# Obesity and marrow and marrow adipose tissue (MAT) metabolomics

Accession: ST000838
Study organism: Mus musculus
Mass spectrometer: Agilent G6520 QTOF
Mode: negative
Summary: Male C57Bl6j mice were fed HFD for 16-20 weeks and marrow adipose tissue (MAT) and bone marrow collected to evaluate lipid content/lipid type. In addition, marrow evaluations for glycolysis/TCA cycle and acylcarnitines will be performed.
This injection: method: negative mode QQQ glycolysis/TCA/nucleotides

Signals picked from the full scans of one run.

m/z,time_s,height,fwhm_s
904.572,142,3.6e3,4
150.056,142,3.4e3,5
730.545,142,3.4e3,5
606.355,142,3.1e3,5
708.499,142,3.1e3,4
543.314,142,3.0e3,5
538.348,142,2.9e3,4
600.332,142,2.9e3,4
799.545,142,2.5e3,6
812.537,142,2.2e3,4
834.577,142,2.2e3,7
928.569,142,2.2e3,4
838.563,142,2.1e3,4
801.567,142,2.0e3,4
837.591,142,1.6e3,5
731.534,142,1.6e3,4
659.515,143,6.3e3,5
687.546,143,5.1e3,7
468.251,143,5.1e3,5
459.253,143,4.6e3,6
570.345,143,3.5e3,5
697.487,143,3.3e3,7
457.239,143,3.2e3,5
522.359,143,2.8e3,5
550.318,143,2.7e3,6
461.270,143,2.7e3,6
871.682,143,2.5e3,4
529.301,143,2.4e3,5
642.489,143,2.4e3,6
870.627,143,2.4e3,4
830.565,143,2.3e3,10
516.311,143,2.3e3,5
407.221,143,2.2e3,5
864.579,143,2.1e3,5
848.620,143,1.7e3,5
546.389,143,1.6e3,7
590.341,144,5.8e3,7
592.362,144,3.7e3,6
771.544,144,3.5e3,6
594.377,144,3.3e3,6
564.341,144,2.2e3,8
625.400,144,1.8e3,6
507.346,148,3.8e3,7
418.974,148,3.6e3,4
492.338,148,2.8e3,4
395.258,148,2.5e3,6
381.242,149,5.6e3,6
337.207,149,5.2e3,5
307.195,149,4.9e3,5
506.332,149,4.1e3,6
491.324,149,3.8e3,4
321.211,149,3.5e3,6
181.071,149,2.9e3,32
186.057,149,2.0e3,12
293.065,149,1.6e3,10
778.521,150,5.9e3,8
367.228,150,5.1e3,7
538.265,150,4.7e3,7
474.355,150,2.7e3,7
522.274,150,1.7e3,7
142.066,150,1.7e3,8
412.967,150,1.6e3,4
353.209,151,6.6e3,7
558.241,151,3.7e3,7
323.191,151,2.5e3,5
397.226,151,2.4e3,4
431.213,151,2.2e3,7
446.334,151,2.1e3,6
560.243,151,2.0e3,6
370.896,152,4.6e3,5
637.542,152,4.4e3,7
426.970,152,1.9e3,7
387.186,152,1.8e3,5
611.526,153,6.2e3,7
536.250,153,5.1e3,9
635.527,153,4.5e3,7
609.510,153,4.2e3,7
279.233,153,3.2e3,13
792.516,153,2.5e3,5
366.111,153,2.4e3,9
534.241,154,5.9e3,9
377.342,154,4.8e3,8
250.145,154,4.1e3,6
633.512,154,3.4e3,8
438.365,154,3.1e3,6
583.494,154,3.1e3,6
510.240,154,2.9e3,9
451.386,154,2.4e3,8
415.332,154,2.2e3,10
390.343,154,2.1e3,5
733.384,154,1.9e3,8
552.225,154,1.6e3,9
450.268,155,5.3e3,5
569.259,155,4.7e3,7
389.342,155,4.5e3,8
305.217,155,4.1e3,5
331.121,155,4.1e3,7
390.269,155,3.3e3,6
259.066,155,2.0e3,6
375.325,155,1.8e3,5
471.345,155,1.8e3,8
419.354,156,4.6e3,12
383.144,156,3.7e3,6
382.957,156,3.5e3,6
384.956,156,2.6e3,6
253.085,156,2.3e3,7
245.063,156,1.9e3,5
183.014,156,1.6e3,6
388.254,157,6.3e3,7
431.354,157,5.2e3,7
555.244,157,5.2e3,7
301.114,157,3.1e3,7
568.275,157,2.2e3,6
410.241,157,2.0e3,7
385.314,157,1.9e3,9
491.287,158,5.4e3,5
909.553,158,5.2e3,8
911.568,158,4.5e3,8
369.130,158,4.2e3,7
553.448,158,3.1e3,9
387.325,158,2.6e3,7
291.199,158,2.6e3,6
361.310,158,2.3e3,7
447.360,159,6.3e3,6
427.379,159,5.5e3,9
362.239,159,3.9e3,8
316.119,159,3.8e3,18
275.169,159,3.5e3,8
459.358,159,2.7e3,9
493.306,159,2.5e3,9
457.346,159,2.0e3,10
449.367,160,4.0e3,11
239.076,160,2.1e3,10
394.337,160,2.0e3,5
355.116,160,1.7e3,6
541.230,160,1.6e3,6
413.367,161,5.1e3,8
59.014,161,4.9e3,101
527.432,161,4.4e3,7
323.170,161,4.3e3,8
323.294,161,4.1e3,6
881.522,161,4.0e3,9
407.354,162,5.7e3,10
395.351,162,4.6e3,10
477.368,162,3.9e3,6
871.540,162,2.8e3,10
383.988,162,1.9e3,6
539.347,162,1.8e3,6
247.042,163,2.1e3,27
522.320,163,1.6e3,11
379.252,164,5.6e3,10
365.223,165,6.0e3,9
313.240,165,5.7e3,9
168.990,165,5.7e3,11
309.157,165,4.5e3,7
425.200,165,3.1e3,8
475.356,165,2.7e3,22
410.166,165,2.4e3,8
149.097,165,2.4e3,8
537.330,165,1.9e3,13
400.345,165,1.8e3,8
507.302,166,3.8e3,8
495.289,166,3.4e3,7
440.384,166,2.6e3,8
385.332,166,2.4e3,13
847.546,166,2.1e3,11
487.315,166,1.7e3,13
831.507,166,1.7e3,10
423.187,167,5.0e3,8
809.520,167,4.0e3,8
291.042,167,3.0e3,7
406.136,167,2.6e3,8
161.045,167,1.7e3,13
809.516,168,3.8e3,12
585.486,168,2.8e3,7
398.332,168,2.5e3,7
493.318,168,2.0e3,7
877.544,168,1.9e3,10
539.355,168,1.7e3,8
473.349,169,6.2e3,9
245.017,169,5.8e3,5
538.352,169,2.5e3,9
307.030,169,2.4e3,7
431.116,169,2.0e3,7
385.207,169,2.0e3,13
873.520,169,1.9e3,6
366.111,170,4.6e3,10
583.467,170,3.0e3,10
234.985,170,2.6e3,4
611.230,171,6.4e3,7
613.244,171,5.7e3,6
133.066,171,4.8e3,6
511.307,171,4.6e3,10
123.045,171,2.5e3,4
467.309,171,2.2e3,5
451.300,171,1.8e3,7
275.031,171,1.8e3,8
792.534,171,1.7e3,41
742.541,171,1.6e3,13
421.062,172,5.2e3,6
